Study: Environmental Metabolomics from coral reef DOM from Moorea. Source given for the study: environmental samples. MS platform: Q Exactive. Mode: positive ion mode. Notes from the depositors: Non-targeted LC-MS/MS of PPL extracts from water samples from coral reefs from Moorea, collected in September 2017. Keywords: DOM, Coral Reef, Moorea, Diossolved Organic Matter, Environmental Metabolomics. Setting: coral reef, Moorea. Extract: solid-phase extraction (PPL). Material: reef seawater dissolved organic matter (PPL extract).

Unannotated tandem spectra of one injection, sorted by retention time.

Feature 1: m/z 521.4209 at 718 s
| m/z | rel. int. |
|---|---|
| 95.086 | 41 |
| 109.101 | 38 |
| 119.086 | 49 |
| 121.101 | 100 |
| 123.081 | 94 |
| 137.133 | 65 |
| 161.133 | 48 |
| 207.138 | 46 |
| 305.284 | 54 |
| 471.385 | 58 |

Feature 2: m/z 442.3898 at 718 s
| m/z | rel. int. |
|---|---|
| 83.086 | 100 |
| 97.101 | 28 |
| 123.117 | 52 |
| 137.133 | 42 |
| 267.232 | 28 |
| 319.336 | 23 |
| 329.320 | 30 |
| 347.331 | 76 |
| 365.342 | 52 |
| 375.326 | 34 |

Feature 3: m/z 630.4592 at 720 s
| m/z | rel. int. |
|---|---|
| 81.070 | 21 |
| 99.081 | 20 |
| 101.060 | 100 |
| 119.071 | 12 |
| 199.133 | 18 |
| 199.170 | 9 |
| 305.283 | 11 |
| 333.280 | 19 |
| 351.289 | 13 |
| 595.421 | 49 |

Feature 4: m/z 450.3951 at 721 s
| m/z | rel. int. |
|---|---|
| 95.086 | 3 |
| 109.101 | 9 |
| 119.086 | 2 |
| 137.096 | 3 |
| 154.123 | 50 |
| 186.149 | 100 |
| 418.370 | 4 |

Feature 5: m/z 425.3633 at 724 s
| m/z | rel. int. |
|---|---|
| 83.086 | 81 |
| 95.086 | 55 |
| 97.101 | 62 |
| 109.101 | 76 |
| 123.117 | 71 |
| 263.273 | 49 |
| 319.336 | 81 |
| 347.331 | 100 |
| 375.326 | 54 |
| 393.337 | 93 |

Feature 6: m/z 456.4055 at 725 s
| m/z | rel. int. |
|---|---|
| 83.086 | 100 |
| 95.086 | 24 |
| 123.117 | 68 |
| 137.133 | 52 |
| 151.148 | 25 |
| 281.247 | 31 |
| 333.352 | 31 |
| 361.347 | 47 |
| 379.358 | 91 |
| 389.342 | 30 |

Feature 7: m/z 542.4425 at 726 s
| m/z | rel. int. |
|---|---|
| 83.086 | 41 |
| 97.101 | 35 |
| 111.117 | 21 |
| 179.107 | 23 |
| 197.118 | 23 |
| 237.258 | 36 |
| 277.289 | 31 |
| 415.357 | 100 |
| 433.368 | 97 |
| 465.394 | 48 |

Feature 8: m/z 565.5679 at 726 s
| m/z | rel. int. |
|---|---|
| 281.295 | 30 |
| 282.279 | 100 |
| 299.306 | 19 |
| 309.326 | 27 |
| 310.310 | 100 |
| 327.337 | 20 |
| 565.563 | 18 |

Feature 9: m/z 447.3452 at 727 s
| m/z | rel. int. |
|---|---|
| 95.086 | 100 |
| 123.117 | 78 |
| 160.112 | 58 |
| 197.252 | 64 |
| 228.807 | 61 |
| 234.863 | 60 |
| 243.911 | 69 |
| 346.686 | 71 |
| 356.877 | 73 |
| 422.310 | 71 |

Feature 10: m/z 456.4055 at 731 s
| m/z | rel. int. |
|---|---|
| 83.086 | 100 |
| 123.117 | 67 |
| 137.133 | 47 |
| 253.253 | 25 |
| 281.247 | 32 |
| 333.352 | 29 |
| 361.347 | 43 |
| 379.358 | 53 |
| 389.342 | 21 |
| 425.364 | 19 |

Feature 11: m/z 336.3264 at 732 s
| m/z | rel. int. |
|---|---|
| 81.070 | 87 |
| 83.086 | 58 |
| 95.086 | 100 |
| 97.101 | 50 |
| 109.101 | 69 |
| 121.101 | 32 |
| 123.117 | 34 |
| 301.289 | 45 |
| 319.300 | 74 |
| 336.326 | 29 |

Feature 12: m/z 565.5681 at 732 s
| m/z | rel. int. |
|---|---|
| 281.295 | 28 |
| 282.279 | 100 |
| 299.306 | 18 |
| 309.327 | 29 |
| 310.311 | 98 |
| 327.337 | 19 |
| 565.560 | 16 |

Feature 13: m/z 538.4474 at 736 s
| m/z | rel. int. |
|---|---|
| 149.096 | 21 |
| 151.076 | 17 |
| 179.143 | 12 |
| 305.284 | 36 |
| 317.284 | 14 |
| 443.388 | 19 |
| 453.374 | 26 |
| 471.384 | 100 |
| 489.395 | 17 |
| 538.440 | 11 |

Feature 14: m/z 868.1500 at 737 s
| m/z | rel. int. |
|---|---|
| 91.058 | 96 |
| 149.045 | 41 |
| 167.056 | 100 |
| 181.071 | 47 |
| 297.046 | 61 |
| 344.978 | 41 |
| 371.066 | 78 |
| 445.083 | 53 |
| 594.939 | 57 |
| 787.077 | 66 |

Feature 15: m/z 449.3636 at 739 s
| m/z | rel. int. |
|---|---|
| 81.070 | 55 |
| 95.086 | 75 |
| 107.086 | 48 |
| 109.101 | 60 |
| 121.101 | 37 |
| 133.101 | 37 |
| 145.101 | 53 |
| 205.123 | 39 |
| 315.305 | 49 |
| 413.342 | 100 |

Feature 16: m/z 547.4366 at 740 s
| m/z | rel. int. |
|---|---|
| 83.049 | 73 |
| 95.086 | 94 |
| 97.101 | 54 |
| 123.081 | 100 |
| 229.159 | 72 |
| 345.316 | 45 |
| 405.337 | 64 |
| 493.406 | 55 |
| 501.431 | 82 |
| 511.415 | 52 |

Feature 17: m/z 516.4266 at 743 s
| m/z | rel. int. |
|---|---|
| 81.070 | 28 |
| 83.086 | 25 |
| 95.086 | 31 |
| 97.101 | 35 |
| 109.101 | 32 |
| 245.226 | 45 |
| 263.237 | 54 |
| 281.247 | 35 |
| 299.258 | 100 |
| 313.274 | 27 |

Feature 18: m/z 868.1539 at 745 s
| m/z | rel. int. |
|---|---|
| 91.058 | 100 |
| 107.052 | 30 |
| 149.045 | 33 |
| 167.056 | 89 |
| 181.072 | 57 |
| 299.063 | 28 |
| 371.064 | 36 |
| 460.953 | 30 |
| 594.938 | 44 |
| 787.071 | 87 |

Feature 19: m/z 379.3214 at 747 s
| m/z | rel. int. |
|---|---|
| 95.086 | 77 |
| 97.101 | 35 |
| 119.086 | 23 |
| 123.081 | 100 |
| 219.211 | 10 |
| 237.222 | 11 |
| 255.232 | 11 |
| 333.315 | 18 |
| 361.311 | 45 |
| 379.322 | 58 |

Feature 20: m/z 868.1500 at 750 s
| m/z | rel. int. |
|---|---|
| 91.058 | 98 |
| 107.053 | 49 |
| 167.056 | 100 |
| 181.071 | 60 |
| 297.046 | 54 |
| 344.977 | 39 |
| 371.066 | 37 |
| 403.057 | 76 |
| 594.937 | 63 |
| 787.073 | 85 |

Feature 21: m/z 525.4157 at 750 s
| m/z | rel. int. |
|---|---|
| 83.086 | 36 |
| 109.101 | 30 |
| 123.117 | 53 |
| 387.362 | 48 |
| 405.372 | 41 |
| 415.358 | 35 |
| 433.368 | 100 |
| 461.363 | 51 |
| 465.394 | 76 |
| 525.423 | 26 |

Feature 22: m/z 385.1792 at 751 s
| m/z | rel. int. |
|---|---|
| 112.022 | 3 |
| 268.263 | 5 |
| 324.330 | 4 |
| 385.179 | 100 |

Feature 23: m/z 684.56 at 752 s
| m/z | rel. int. |
|---|---|
| 85.101 | 16 |
| 87.044 | 7 |
| 89.060 | 100 |
| 91.058 | 8 |
| 97.101 | 8 |
| 117.091 | 7 |
| 133.086 | 55 |
| 177.112 | 17 |
| 359.029 | 8 |
| 447.348 | 4 |

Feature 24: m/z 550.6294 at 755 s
| m/z | rel. int. |
|---|---|
| 298.347 | 6 |
| 439.203 | 1 |
| 550.628 | 100 |

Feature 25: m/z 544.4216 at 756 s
| m/z | rel. int. |
|---|---|
| 81.070 | 15 |
| 87.044 | 10 |
| 99.081 | 58 |
| 101.060 | 100 |
| 119.070 | 21 |
| 131.071 | 6 |
| 187.133 | 12 |
| 265.253 | 8 |
| 409.332 | 24 |
| 527.395 | 89 |

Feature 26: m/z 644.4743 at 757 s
| m/z | rel. int. |
|---|---|
| 81.070 | 17 |
| 99.081 | 13 |
| 101.060 | 100 |
| 119.071 | 9 |
| 199.133 | 21 |
| 305.284 | 8 |
| 333.279 | 11 |
| 351.290 | 9 |
| 567.427 | 7 |
| 595.421 | 54 |

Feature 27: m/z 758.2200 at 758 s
| m/z | rel. int. |
|---|---|
| 91.058 | 36 |
| 149.045 | 16 |
| 167.056 | 39 |
| 225.043 | 21 |
| 239.095 | 28 |
| 299.062 | 100 |
| 344.977 | 16 |
| 355.071 | 13 |
| 359.029 | 40 |
| 415.038 | 16 |

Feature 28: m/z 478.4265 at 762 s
| m/z | rel. int. |
|---|---|
| 95.086 | 5 |
| 109.101 | 10 |
| 154.123 | 57 |
| 186.149 | 100 |
| 446.402 | 4 |

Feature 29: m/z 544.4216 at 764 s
| m/z | rel. int. |
|---|---|
| 81.070 | 11 |
| 87.044 | 7 |
| 99.081 | 56 |
| 101.060 | 100 |
| 119.070 | 18 |
| 187.133 | 11 |
| 217.144 | 7 |
| 265.253 | 8 |
| 409.332 | 35 |
| 527.395 | 94 |

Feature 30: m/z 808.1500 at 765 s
| m/z | rel. int. |
|---|---|
| 91.058 | 100 |
| 107.052 | 39 |
| 167.056 | 45 |
| 181.071 | 56 |
| 344.977 | 24 |
| 359.028 | 26 |
| 445.083 | 48 |
| 477.074 | 21 |
| 608.990 | 40 |
| 713.056 | 58 |

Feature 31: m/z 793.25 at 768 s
| m/z | rel. int. |
|---|---|
| 91.057 | 100 |
| 237.080 | 75 |
| 238.080 | 46 |
| 285.009 | 35 |
| 299.061 | 54 |
| 300.062 | 44 |
| 301.059 | 39 |
| 355.070 | 41 |
| 356.071 | 49 |
| 357.069 | 37 |

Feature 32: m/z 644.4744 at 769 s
| m/z | rel. int. |
|---|---|
| 81.070 | 11 |
| 99.081 | 15 |
| 101.060 | 100 |
| 119.070 | 9 |
| 131.070 | 4 |
| 199.133 | 20 |
| 305.284 | 5 |
| 333.279 | 7 |
| 351.290 | 7 |
| 595.421 | 18 |

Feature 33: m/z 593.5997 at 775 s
| m/z | rel. int. |
|---|---|
| 282.280 | 2 |
| 309.326 | 30 |
| 310.310 | 100 |
| 327.337 | 23 |

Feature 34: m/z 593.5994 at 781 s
| m/z | rel. int. |
|---|---|
| 309.326 | 31 |
| 310.310 | 100 |
| 327.337 | 21 |
| 593.591 | 26 |

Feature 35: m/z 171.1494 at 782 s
| m/z | rel. int. |
|---|---|
| 83.086 | 10 |
| 89.071 | 72 |
| 171.149 | 100 |

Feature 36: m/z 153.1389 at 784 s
| m/z | rel. int. |
|---|---|
| 79.997 | 2 |
| 89.002 | 27 |
| 98.007 | 7 |
| 100.014 | 1 |
| 101.011 | 4 |
| 112.018 | 8 |
| 117.960 | 6 |
| 135.970 | 4 |
| 140.976 | 2 |
| 153.139 | 100 |

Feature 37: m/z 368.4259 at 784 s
| m/z | rel. int. |
|---|---|
| 80.948 | 1 |
| 82.945 | 2 |
| 90.977 | 16 |
| 96.922 | 3 |
| 158.964 | 3 |
| 164.921 | 1 |
| 220.935 | 1 |
| 230.869 | 1 |
| 248.879 | 1 |
| 368.426 | 100 |

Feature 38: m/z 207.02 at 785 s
| m/z | rel. int. |
|---|---|
| 115.964 | 100 |
| 116.972 | 6 |
| 133.975 | 31 |
| 156.991 | 8 |
| 165.991 | 9 |
| 184.002 | 13 |

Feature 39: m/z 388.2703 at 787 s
| m/z | rel. int. |
|---|---|
| 123.117 | 56 |
| 151.112 | 46 |
| 183.138 | 100 |
| 261.185 | 72 |
| 279.195 | 66 |
| 289.180 | 53 |
| 307.190 | 32 |
| 311.221 | 89 |
| 321.206 | 47 |
| 339.217 | 71 |

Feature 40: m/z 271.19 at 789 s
| m/z | rel. int. |
|---|---|
| 83.086 | 52 |
| 113.060 | 29 |
| 135.117 | 29 |
| 137.132 | 17 |
| 143.107 | 22 |
| 175.148 | 40 |
| 193.159 | 100 |
| 221.154 | 73 |
| 239.165 | 40 |
| 257.175 | 16 |

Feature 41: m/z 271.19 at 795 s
| m/z | rel. int. |
|---|---|
| 83.086 | 51 |
| 113.060 | 28 |
| 135.117 | 25 |
| 137.133 | 15 |
| 143.107 | 20 |
| 175.148 | 42 |
| 193.159 | 100 |
| 221.154 | 76 |
| 239.165 | 32 |
| 257.175 | 17 |

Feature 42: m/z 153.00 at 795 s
| m/z | rel. int. |
|---|---|
| 88.004 | 19 |
| 88.952 | 24 |
| 89.002 | 100 |
| 98.007 | 30 |
| 100.014 | 20 |
| 101.011 | 12 |
| 111.969 | 93 |
| 112.018 | 24 |
| 117.960 | 20 |
| 129.979 | 35 |

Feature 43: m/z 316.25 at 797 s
| m/z | rel. int. |
|---|---|
| 84.960 | 46 |
| 209.877 | 60 |
| 213.886 | 38 |
| 221.153 | 100 |
| 221.875 | 35 |
| 239.166 | 45 |
| 239.887 | 57 |
| 252.849 | 56 |
| 270.859 | 98 |
| 287.885 | 40 |

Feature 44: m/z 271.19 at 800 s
| m/z | rel. int. |
|---|---|
| 83.086 | 50 |
| 113.060 | 27 |
| 135.117 | 25 |
| 137.133 | 13 |
| 143.107 | 22 |
| 175.148 | 37 |
| 193.159 | 100 |
| 221.154 | 72 |
| 239.165 | 35 |
| 257.175 | 18 |

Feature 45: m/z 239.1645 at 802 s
| m/z | rel. int. |
|---|---|
| 83.086 | 67 |
| 109.101 | 53 |
| 113.060 | 32 |
| 121.101 | 45 |
| 135.117 | 49 |
| 137.096 | 50 |
| 175.148 | 65 |
| 193.159 | 100 |
| 221.154 | 71 |
| 239.164 | 55 |

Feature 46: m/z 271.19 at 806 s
| m/z | rel. int. |
|---|---|
| 83.086 | 51 |
| 113.060 | 27 |
| 135.117 | 22 |
| 137.133 | 14 |
| 143.107 | 22 |
| 175.148 | 38 |
| 193.159 | 100 |
| 221.154 | 72 |
| 239.165 | 35 |
| 257.175 | 19 |

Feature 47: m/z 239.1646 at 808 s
| m/z | rel. int. |
|---|---|
| 83.086 | 52 |
| 105.034 | 33 |
| 109.101 | 39 |
| 113.060 | 33 |
| 121.101 | 28 |
| 137.096 | 31 |
| 175.148 | 60 |
| 193.159 | 100 |
| 221.154 | 66 |
| 239.165 | 55 |

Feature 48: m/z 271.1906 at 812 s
| m/z | rel. int. |
|---|---|
| 83.086 | 49 |
| 113.060 | 29 |
| 135.117 | 25 |
| 137.133 | 16 |
| 143.107 | 22 |
| 175.148 | 42 |
| 193.159 | 100 |
| 221.154 | 85 |
| 239.164 | 38 |
| 257.175 | 18 |

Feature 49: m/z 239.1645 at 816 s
| m/z | rel. int. |
|---|---|
| 83.086 | 63 |
| 105.034 | 36 |
| 109.101 | 50 |
| 121.101 | 37 |
| 135.117 | 49 |
| 137.096 | 38 |
| 175.148 | 46 |
| 193.159 | 100 |
| 221.154 | 67 |
| 239.164 | 51 |

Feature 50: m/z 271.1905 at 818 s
| m/z | rel. int. |
|---|---|
| 83.086 | 45 |
| 113.060 | 32 |
| 135.117 | 25 |
| 137.133 | 16 |
| 143.107 | 19 |
| 175.148 | 40 |
| 193.159 | 100 |
| 221.154 | 80 |
| 239.165 | 44 |
| 257.175 | 18 |

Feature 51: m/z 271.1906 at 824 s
| m/z | rel. int. |
|---|---|
| 83.086 | 49 |
| 113.060 | 29 |
| 121.101 | 17 |
| 135.117 | 25 |
| 143.107 | 24 |
| 175.148 | 36 |
| 193.159 | 100 |
| 221.154 | 82 |
| 239.164 | 38 |
| 257.175 | 16 |

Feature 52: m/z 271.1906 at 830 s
| m/z | rel. int. |
|---|---|
| 83.086 | 54 |
| 109.102 | 16 |
| 113.060 | 29 |
| 135.117 | 23 |
| 137.133 | 15 |
| 143.107 | 21 |
| 175.148 | 37 |
| 193.159 | 100 |
| 221.154 | 86 |
| 239.165 | 42 |

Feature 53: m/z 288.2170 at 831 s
| m/z | rel. int. |
|---|---|
| 83.086 | 39 |
| 113.060 | 24 |
| 143.107 | 30 |
| 175.148 | 37 |
| 193.159 | 100 |
| 221.154 | 57 |
| 226.894 | 28 |
| 239.165 | 22 |
| 257.175 | 52 |
| 271.190 | 27 |

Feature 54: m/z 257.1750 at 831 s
| m/z | rel. int. |
|---|---|
| 83.086 | 41 |
| 109.101 | 19 |
| 113.060 | 19 |
| 121.101 | 17 |
| 135.117 | 27 |
| 175.148 | 34 |
| 193.159 | 100 |
| 207.138 | 19 |
| 221.154 | 62 |
| 239.165 | 49 |

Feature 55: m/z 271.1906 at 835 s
| m/z | rel. int. |
|---|---|
| 83.086 | 53 |
| 109.101 | 15 |
| 113.060 | 31 |
| 135.117 | 24 |
| 143.107 | 22 |
| 175.149 | 35 |
| 193.159 | 100 |
| 221.154 | 75 |
| 239.165 | 46 |
| 257.176 | 17 |

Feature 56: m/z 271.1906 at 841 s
| m/z | rel. int. |
|---|---|
| 83.086 | 50 |
| 113.060 | 31 |
| 135.117 | 25 |
| 137.133 | 15 |
| 143.107 | 18 |
| 175.149 | 39 |
| 193.159 | 100 |
| 221.154 | 79 |
| 239.165 | 42 |
| 257.175 | 15 |

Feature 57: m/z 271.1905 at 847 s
| m/z | rel. int. |
|---|---|
| 83.086 | 53 |
| 113.060 | 28 |
| 135.117 | 30 |
| 143.107 | 18 |
| 175.149 | 34 |
| 193.159 | 100 |
| 211.169 | 16 |
| 221.154 | 87 |
| 239.165 | 48 |
| 257.175 | 17 |

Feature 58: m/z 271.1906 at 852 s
| m/z | rel. int. |
|---|---|
| 83.086 | 47 |
| 109.101 | 15 |
| 113.060 | 28 |
| 135.117 | 28 |
| 143.107 | 23 |
| 175.148 | 42 |
| 193.159 | 100 |
| 221.154 | 85 |
| 239.165 | 45 |
| 257.175 | 21 |

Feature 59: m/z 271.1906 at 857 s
| m/z | rel. int. |
|---|---|
| 83.086 | 41 |
| 109.101 | 16 |
| 113.060 | 29 |
| 135.117 | 25 |
| 137.133 | 16 |
| 143.107 | 20 |
| 175.148 | 37 |
| 193.159 | 100 |
| 221.154 | 84 |
| 239.164 | 41 |

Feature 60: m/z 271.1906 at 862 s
| m/z | rel. int. |
|---|---|
| 83.086 | 49 |
| 113.060 | 31 |
| 135.117 | 26 |
| 137.133 | 14 |
| 143.107 | 17 |
| 175.148 | 40 |
| 193.159 | 100 |
| 221.154 | 75 |
| 239.164 | 35 |
| 257.175 | 14 |

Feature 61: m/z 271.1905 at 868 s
| m/z | rel. int. |
|---|---|
| 83.086 | 44 |
| 113.060 | 24 |
| 135.117 | 23 |
| 137.096 | 14 |
| 137.133 | 16 |
| 143.107 | 18 |
| 175.148 | 38 |
| 193.159 | 100 |
| 221.154 | 74 |
| 239.164 | 41 |

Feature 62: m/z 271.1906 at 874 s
| m/z | rel. int. |
|---|---|
| 83.086 | 47 |
| 109.102 | 20 |
| 113.060 | 32 |
| 135.117 | 29 |
| 143.107 | 22 |
| 175.148 | 37 |
| 193.159 | 100 |
| 221.154 | 87 |
| 239.165 | 42 |
| 257.174 | 19 |

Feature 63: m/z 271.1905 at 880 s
| m/z | rel. int. |
|---|---|
| 83.086 | 57 |
| 109.101 | 16 |
| 113.060 | 29 |
| 135.117 | 25 |
| 143.107 | 23 |
| 175.148 | 42 |
| 193.159 | 100 |
| 221.154 | 85 |
| 239.165 | 39 |
| 257.175 | 19 |

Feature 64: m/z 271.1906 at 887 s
| m/z | rel. int. |
|---|---|
| 83.086 | 51 |
| 109.101 | 15 |
| 113.060 | 33 |
| 135.117 | 26 |
| 143.107 | 20 |
| 175.148 | 43 |
| 193.159 | 100 |
| 221.154 | 84 |
| 239.164 | 38 |
| 257.175 | 16 |
